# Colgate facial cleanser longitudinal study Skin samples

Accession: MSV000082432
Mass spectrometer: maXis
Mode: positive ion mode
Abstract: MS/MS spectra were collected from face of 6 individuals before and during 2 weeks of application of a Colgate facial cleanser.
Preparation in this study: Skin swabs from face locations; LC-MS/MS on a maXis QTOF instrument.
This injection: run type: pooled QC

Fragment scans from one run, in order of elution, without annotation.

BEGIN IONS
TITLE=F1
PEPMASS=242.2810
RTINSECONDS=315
125.094 7
153.093 17
163.108 9
200.195 19
223.201 17
242.284 100
END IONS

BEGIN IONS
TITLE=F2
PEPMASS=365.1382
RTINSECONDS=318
117.091 43
252.899 53
298.918 34
319.171 61
340.815 40
341.179 100
363.301 37
END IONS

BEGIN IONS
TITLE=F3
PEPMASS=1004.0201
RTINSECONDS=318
156.993 12
299.012 7
351.252 8
395.993 8
403.081 7
433.714 8
457.236 9
518.880 5
538.787 6
567.025 6
567.103 6
590.853 6
755.999 7
943.850 8
943.993 100
944.057 16
944.994 16
994.907 6
END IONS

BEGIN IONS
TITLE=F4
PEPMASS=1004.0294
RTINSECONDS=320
241.036 15
319.104 10
374.937 16
395.101 10
510.811 10
579.651 6
813.293 17
829.991 15
895.060 9
921.996 9
943.999 100
944.974 41
945.039 12
END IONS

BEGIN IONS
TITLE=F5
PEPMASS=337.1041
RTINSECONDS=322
97.103 2
103.078 3
133.970 2
138.099 2
169.118 2
195.986 2
237.108 4
257.244 3
267.877 2
277.061 3
295.905 3
314.204 1
319.050 2
321.235 3
333.243 1
335.111 1
337.108 100
END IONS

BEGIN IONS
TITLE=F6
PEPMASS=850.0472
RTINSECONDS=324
230.920 7
266.002 6
273.863 7
299.928 7
304.986 6
339.907 6
340.920 10
379.031 6
412.921 6
451.958 6
563.974 8
610.940 6
655.985 23
675.985 17
694.011 7
807.999 100
809.010 41
850.043 51
END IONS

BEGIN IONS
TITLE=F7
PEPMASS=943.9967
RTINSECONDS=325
285.157 8
355.004 8
363.871 11
393.289 9
421.968 7
514.089 14
550.884 7
570.535 15
746.317 7
885.795 5
943.987 100
END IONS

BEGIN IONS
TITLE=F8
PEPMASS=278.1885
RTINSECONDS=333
149.026 15
166.083 25
200.141 8
203.083 11
230.878 8
246.069 5
253.998 11
269.859 4
278.187 100
END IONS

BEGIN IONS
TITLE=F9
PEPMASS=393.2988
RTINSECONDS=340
132.037 5
149.025 24
281.174 14
307.127 11
326.196 16
347.199 18
350.177 12
359.169 9
362.392 5
370.201 16
391.177 9
391.243 11
393.301 100
END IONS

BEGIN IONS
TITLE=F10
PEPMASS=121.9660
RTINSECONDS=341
113.971 13
121.966 100
END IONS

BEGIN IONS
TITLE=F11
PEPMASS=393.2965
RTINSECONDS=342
147.097 16
149.065 12
190.008 13
205.039 5
228.930 12
329.185 9
335.056 6
351.178 7
391.250 7
391.295 9
393.293 100
END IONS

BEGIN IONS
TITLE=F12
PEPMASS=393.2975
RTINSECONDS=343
159.036 4
169.085 9
175.082 14
249.144 11
267.160 12
277.182 9
279.166 7
280.162 6
281.174 12
295.196 5
303.186 8
305.146 10
309.106 3
347.177 10
348.195 5
360.816 4
391.200 8
393.299 100
END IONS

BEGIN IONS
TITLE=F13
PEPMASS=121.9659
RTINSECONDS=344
94.067 7
103.958 8
105.073 4
113.963 11
121.966 100
END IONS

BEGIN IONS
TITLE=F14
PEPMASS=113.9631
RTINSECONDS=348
113.047 40
113.073 29
113.962 100
114.091 44
END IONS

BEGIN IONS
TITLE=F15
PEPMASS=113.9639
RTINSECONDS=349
90.948 21
90.991 21
113.962 100
END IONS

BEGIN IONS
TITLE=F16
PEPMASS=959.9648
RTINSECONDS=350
280.055 16
450.295 15
529.137 5
645.100 10
645.992 7
671.951 14
728.839 12
729.001 8
754.944 6
759.939 7
768.270 9
892.869 7
897.742 5
897.970 7
916.027 7
957.969 27
958.048 11
959.964 100
END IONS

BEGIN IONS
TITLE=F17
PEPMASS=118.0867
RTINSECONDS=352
98.953 15
118.085 100
END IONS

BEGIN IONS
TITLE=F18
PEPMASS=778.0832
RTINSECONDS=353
174.985 18
233.976 27
243.929 17
271.121 19
391.931 20
407.247 28
416.008 19
480.109 21
524.361 19
539.190 19
543.047 22
562.948 21
603.077 18
681.042 20
693.982 100
694.989 19
736.036 64
778.076 29
END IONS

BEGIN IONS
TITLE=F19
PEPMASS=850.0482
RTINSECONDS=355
236.047 4
236.964 14
299.916 8
319.938 12
354.821 6
358.931 5
411.928 7
431.950 6
451.946 8
461.960 5
543.950 6
544.971 5
675.982 14
677.008 6
693.990 6
808.001 100
808.997 29
850.049 38
END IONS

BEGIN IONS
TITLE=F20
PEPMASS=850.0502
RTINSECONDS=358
258.961 7
296.969 5
297.938 7
299.930 7
319.927 6
339.945 5
362.925 5
429.960 5
431.950 5
451.963 7
469.951 7
563.963 10
635.984 5
675.986 22
807.512 7
807.999 100
809.008 32
850.046 37
END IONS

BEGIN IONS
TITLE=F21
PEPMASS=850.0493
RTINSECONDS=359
247.934 5
319.936 5
543.960 5
563.974 8
655.976 9
675.982 14
696.018 5
808.003 100
809.003 16
850.040 32
END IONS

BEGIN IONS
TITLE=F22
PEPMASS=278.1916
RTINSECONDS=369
105.065 24
114.066 25
118.074 5
214.971 17
233.120 16
278.195 100
END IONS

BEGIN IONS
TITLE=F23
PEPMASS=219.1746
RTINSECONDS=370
99.077 12
119.089 16
135.116 11
174.989 14
183.099 8
215.038 10
219.176 100
END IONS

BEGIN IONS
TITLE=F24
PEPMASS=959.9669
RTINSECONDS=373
303.050 10
314.052 30
314.109 18
345.948 22
393.276 22
403.012 15
504.939 15
519.998 25
632.111 13
710.902 12
729.584 19
825.982 19
876.999 18
903.046 20
949.366 13
957.669 12
958.003 100
959.974 49
END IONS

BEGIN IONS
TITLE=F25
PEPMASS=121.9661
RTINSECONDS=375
103.959 5
121.967 100
END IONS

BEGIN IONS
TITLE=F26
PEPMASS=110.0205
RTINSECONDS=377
82.935 22
98.511 100
100.955 33
END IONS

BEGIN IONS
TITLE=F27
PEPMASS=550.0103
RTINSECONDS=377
133.970 100
150.982 94
165.951 81
236.959 55
245.941 57
250.925 60
261.109 55
280.232 69
309.123 60
421.242 63
421.980 58
423.462 58
431.945 58
453.938 58
454.926 65
511.116 61
527.490 55
531.003 63
END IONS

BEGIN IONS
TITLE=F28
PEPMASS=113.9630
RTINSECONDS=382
103.948 24
113.966 100
END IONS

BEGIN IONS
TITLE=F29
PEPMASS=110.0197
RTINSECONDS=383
87.007 94
99.011 100
100.949 65
END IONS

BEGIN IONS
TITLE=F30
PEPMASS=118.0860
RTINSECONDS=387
98.949 11
118.088 100
END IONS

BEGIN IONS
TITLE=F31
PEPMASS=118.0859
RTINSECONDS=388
98.953 15
118.085 100
END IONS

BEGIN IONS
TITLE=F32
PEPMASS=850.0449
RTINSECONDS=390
176.004 6
245.933 7
248.934 8
250.914 7
319.932 8
388.987 8
411.924 6
471.966 7
543.959 7
563.957 10
563.977 9
564.974 7
583.971 9
675.989 12
808.006 100
808.629 6
809.014 26
850.052 54
END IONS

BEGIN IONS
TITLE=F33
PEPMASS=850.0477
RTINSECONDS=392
164.958 6
236.960 7
247.951 6
248.920 11
299.933 10
319.937 8
349.939 7
409.945 8
429.938 7
472.957 6
523.955 11
675.985 16
676.461 8
693.972 8
808.010 100
809.003 19
809.051 10
850.050 69
END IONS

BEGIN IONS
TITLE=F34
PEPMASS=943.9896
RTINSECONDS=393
309.106 7
468.072 5
572.053 6
677.339 11
744.840 7
901.999 3
907.126 13
942.404 12
943.985 100
END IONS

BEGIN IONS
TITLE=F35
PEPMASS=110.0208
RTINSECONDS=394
87.003 23
98.013 11
98.514 100
99.512 26
END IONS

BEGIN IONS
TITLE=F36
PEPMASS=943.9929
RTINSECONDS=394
123.916 3
277.166 13
337.100 4
375.114 8
492.996 11
560.097 6
569.157 4
630.193 2
649.603 13
666.730 7
684.272 4
727.028 8
820.989 9
890.916 4
902.108 7
943.993 100
END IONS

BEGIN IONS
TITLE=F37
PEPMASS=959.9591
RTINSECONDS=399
157.105 4
234.921 7
255.125 4
279.957 5
337.099 7
338.103 3
431.093 4
542.721 5
586.063 4
632.130 4
685.024 4
736.047 4
871.004 4
919.035 4
942.408 4
957.570 5
957.990 35
959.965 100
END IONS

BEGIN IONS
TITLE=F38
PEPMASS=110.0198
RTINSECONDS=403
87.005 100
96.082 42
99.012 82
END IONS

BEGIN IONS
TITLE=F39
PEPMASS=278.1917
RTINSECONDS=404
91.055 31
149.019 31
155.094 29
157.104 10
166.090 26
218.108 12
243.125 19
253.976 11
254.018 24
254.972 12
255.030 19
255.940 13
257.092 14
259.112 15
278.190 100
END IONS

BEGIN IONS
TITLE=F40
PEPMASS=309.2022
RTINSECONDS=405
82.946 21
110.109 38
129.095 26
163.070 23
163.147 5
168.058 18
175.950 19
212.804 7
221.974 36
235.103 20
245.962 20
254.868 30
266.922 19
291.064 10
303.151 16
307.163 19
307.189 23
309.204 100
END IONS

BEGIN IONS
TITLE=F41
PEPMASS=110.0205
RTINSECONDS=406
87.007 54
97.014 100
END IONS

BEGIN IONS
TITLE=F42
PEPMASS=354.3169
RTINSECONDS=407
116.100 17
147.084 24
256.815 15
260.880 17
279.169 14
302.888 15
306.873 15
313.298 14
314.176 13
331.301 100
332.307 16
333.297 18
338.117 12
338.334 15
350.300 15
352.088 14
352.215 12
354.316 47
END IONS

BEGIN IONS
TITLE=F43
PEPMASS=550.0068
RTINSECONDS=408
113.965 51
117.961 44
133.970 100
151.974 98
162.031 59
210.902 49
235.093 37
237.099 39
243.006 56
317.942 47
321.926 49
337.110 57
344.929 51
411.948 38
436.938 39
519.004 52
538.499 40
548.468 42
END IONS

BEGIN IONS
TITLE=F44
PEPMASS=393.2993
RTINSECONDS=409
166.944 5
237.016 21
266.135 9
281.180 14
307.183 17
323.003 13
327.144 10
361.280 6
370.192 17
370.851 12
393.296 100
END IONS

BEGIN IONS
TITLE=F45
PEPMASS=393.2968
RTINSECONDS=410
126.134 13
167.028 10
168.099 3
260.042 8
303.190 6
376.765 14
391.283 5
393.297 100
END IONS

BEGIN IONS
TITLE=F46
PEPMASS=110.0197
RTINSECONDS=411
81.940 59
87.000 66
90.009 100
96.007 86
99.014 86
99.948 82
END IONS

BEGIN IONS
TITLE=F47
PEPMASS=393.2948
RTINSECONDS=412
168.942 9
177.165 3
181.084 12
191.066 11
205.021 7
279.157 9
309.150 9
311.166 7
329.185 10
337.091 12
347.193 24
351.164 11
353.150 4
365.053 11
370.201 11
375.164 9
375.223 11
393.295 100
END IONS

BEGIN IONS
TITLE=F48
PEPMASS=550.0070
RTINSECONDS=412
115.959 96
141.051 52
184.954 100
229.073 61
244.929 52
248.915 83
298.343 53
310.130 53
319.945 57
321.933 50
442.003 54
453.954 51
462.036 55
472.735 48
528.020 88
530.984 73
538.538 56
543.961 50
END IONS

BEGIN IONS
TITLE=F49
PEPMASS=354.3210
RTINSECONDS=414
100.084 32
148.089 32
199.073 39
215.034 18
254.147 41
271.197 28
279.086 18
294.143 38
295.141 23
310.206 47
311.992 19
314.294 32
331.303 100
332.323 60
337.274 29
349.201 36
352.221 23
354.318 66
END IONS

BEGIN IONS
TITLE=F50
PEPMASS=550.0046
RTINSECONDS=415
113.968 29
115.957 40
133.969 100
151.980 39
181.073 26
257.966 27
263.948 27
291.186 22
292.926 38
299.926 33
322.843 26
329.968 31
395.765 25
483.075 24
511.240 22
523.954 33
527.998 29
536.001 33
END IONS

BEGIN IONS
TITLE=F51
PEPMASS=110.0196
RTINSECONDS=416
87.005 100
99.012 78
99.080 36
END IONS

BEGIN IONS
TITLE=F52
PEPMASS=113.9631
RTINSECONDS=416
95.087 23
103.950 20
113.966 100
END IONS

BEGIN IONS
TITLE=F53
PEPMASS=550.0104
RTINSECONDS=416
115.959 80
149.983 100
175.988 75
227.918 58
248.915 77
250.916 94
258.110 55
298.349 59
329.199 61
338.106 60
341.942 73
413.953 95
433.947 56
505.870 55
527.008 60
527.484 59
527.515 62
545.966 65
END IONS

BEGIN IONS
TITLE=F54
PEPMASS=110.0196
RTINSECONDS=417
89.504 6
98.511 100
98.824 8
99.014 53
END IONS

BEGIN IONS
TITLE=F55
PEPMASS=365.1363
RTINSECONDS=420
139.156 6
235.140 8
243.247 17
297.119 21
300.126 13
302.939 6
307.316 8
320.136 11
325.990 12
329.208 16
363.154 12
365.135 100
END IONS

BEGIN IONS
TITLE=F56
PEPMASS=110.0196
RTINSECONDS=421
98.512 100
110.019 9
END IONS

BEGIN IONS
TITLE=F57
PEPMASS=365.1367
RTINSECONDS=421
121.100 16
167.067 8
182.948 8
189.048 7
210.077 11
219.047 11
282.862 6
309.127 8
317.204 8
319.164 9
339.157 3
343.226 6
360.190 5
363.244 7
363.289 8
365.137 100
END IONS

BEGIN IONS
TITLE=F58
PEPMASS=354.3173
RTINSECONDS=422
95.015 11
123.084 24
131.083 16
147.084 12
176.059 15
232.014 12
271.065 21
280.895 9
288.873 11
293.201 8
297.128 11
313.286 10
331.300 86
331.837 17
332.294 14
349.320 24
352.217 5
354.316 100
END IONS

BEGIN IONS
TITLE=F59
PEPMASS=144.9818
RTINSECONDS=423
103.956 9
121.966 96
131.962 12
144.981 100
END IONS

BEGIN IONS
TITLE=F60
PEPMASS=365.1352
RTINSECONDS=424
138.906 9
150.937 15
191.064 7
195.124 11
248.101 8
289.058 8
300.131 9
305.211 12
342.167 11
344.053 6
349.236 6
363.153 9
363.196 6
365.135 100
END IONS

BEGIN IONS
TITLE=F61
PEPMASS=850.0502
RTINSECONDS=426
161.032 5
246.917 5
247.128 5
248.914 5
328.962 5
359.958 5
451.959 5
469.967 5
471.953 6
543.974 8
583.965 6
655.967 6
675.988 11
806.605 6
807.996 100
809.002 14
817.662 5
850.051 30
END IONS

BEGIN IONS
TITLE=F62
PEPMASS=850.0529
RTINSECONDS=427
229.912 7
262.147 7
270.929 7
277.106 8
299.922 7
337.943 10
379.099 7
388.963 9
451.948 11
543.991 8
563.977 10
637.003 6
675.987 20
676.992 7
808.002 100
809.006 11
809.994 6
850.054 57
END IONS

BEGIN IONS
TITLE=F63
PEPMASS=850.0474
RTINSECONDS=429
236.963 4
250.907 5
274.982 4
276.970 7
317.940 4
319.935 5
451.948 8
543.966 5
564.949 10
675.993 15
676.973 6
715.141 6
807.544 5
808.000 100
808.993 25
809.992 5
811.044 6
850.044 32
END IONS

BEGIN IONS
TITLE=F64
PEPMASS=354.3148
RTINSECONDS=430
76.026 15
97.106 3
99.063 21
121.071 4
201.168 12
202.992 14
230.142 18
236.055 11
250.979 5
289.152 9
303.174 5
306.252 13
311.121 7
313.290 11
331.297 22
338.341 17
350.316 12
354.316 100
END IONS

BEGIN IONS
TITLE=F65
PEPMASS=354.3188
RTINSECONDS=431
75.024 19
107.054 25
111.063 23
194.162 21
230.148 39
293.268 16
296.185 10
329.284 19
331.299 100
332.845 8
338.343 19
354.317 88
END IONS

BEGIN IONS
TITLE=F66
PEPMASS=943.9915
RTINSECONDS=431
143.105 12
261.170 6
267.059 10
541.410 3
557.756 4
885.989 4
887.200 3
901.896 9
916.892 6
921.035 8
943.996 100
END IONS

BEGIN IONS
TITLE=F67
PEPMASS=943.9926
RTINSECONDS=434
266.008 100
451.083 34
501.129 23
565.921 61
571.934 84
613.006 21
681.174 29
852.493 58
873.347 14
880.013 26
899.000 38
904.035 50
END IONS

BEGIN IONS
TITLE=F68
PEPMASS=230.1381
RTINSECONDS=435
105.934 14
115.078 16
194.179 4
210.933 17
230.140 100
END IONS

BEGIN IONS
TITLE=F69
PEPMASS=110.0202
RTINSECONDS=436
98.954 100
99.011 97
END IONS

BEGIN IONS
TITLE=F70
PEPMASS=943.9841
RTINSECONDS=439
203.119 13
215.102 16
271.107 24
474.963 11
475.155 21
492.991 19
538.779 10
591.077 11
594.922 20
604.968 8
631.401 11
745.017 15
788.122 8
891.445 21
943.993 100
END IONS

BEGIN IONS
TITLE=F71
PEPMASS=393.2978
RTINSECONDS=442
181.109 13
252.080 6
309.076 10
337.099 6
339.174 12
349.189 7
353.284 14
365.207 6
369.186 7
388.820 7
389.346 3
393.299 100
END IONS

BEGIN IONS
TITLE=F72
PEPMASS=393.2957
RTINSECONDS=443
157.937 4
167.031 10
168.035 8
171.013 11
172.114 13
310.151 13
313.010 8
334.079 18
347.172 13
353.281 9
354.184 13
366.186 9
372.208 10
391.232 17
393.292 100
END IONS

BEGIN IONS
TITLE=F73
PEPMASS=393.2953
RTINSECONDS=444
266.100 2
309.078 8
327.153 10
376.047 6
377.163 9
377.262 9
391.258 2
391.306 7
393.294 100
END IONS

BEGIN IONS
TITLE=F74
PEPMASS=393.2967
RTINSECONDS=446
111.069 9
149.020 11
149.132 10
165.026 8
169.046 7
219.031 6
243.204 6
273.082 5
279.071 9
327.968 4
370.199 4
372.206 6
373.230 2
391.331 7
393.294 100
END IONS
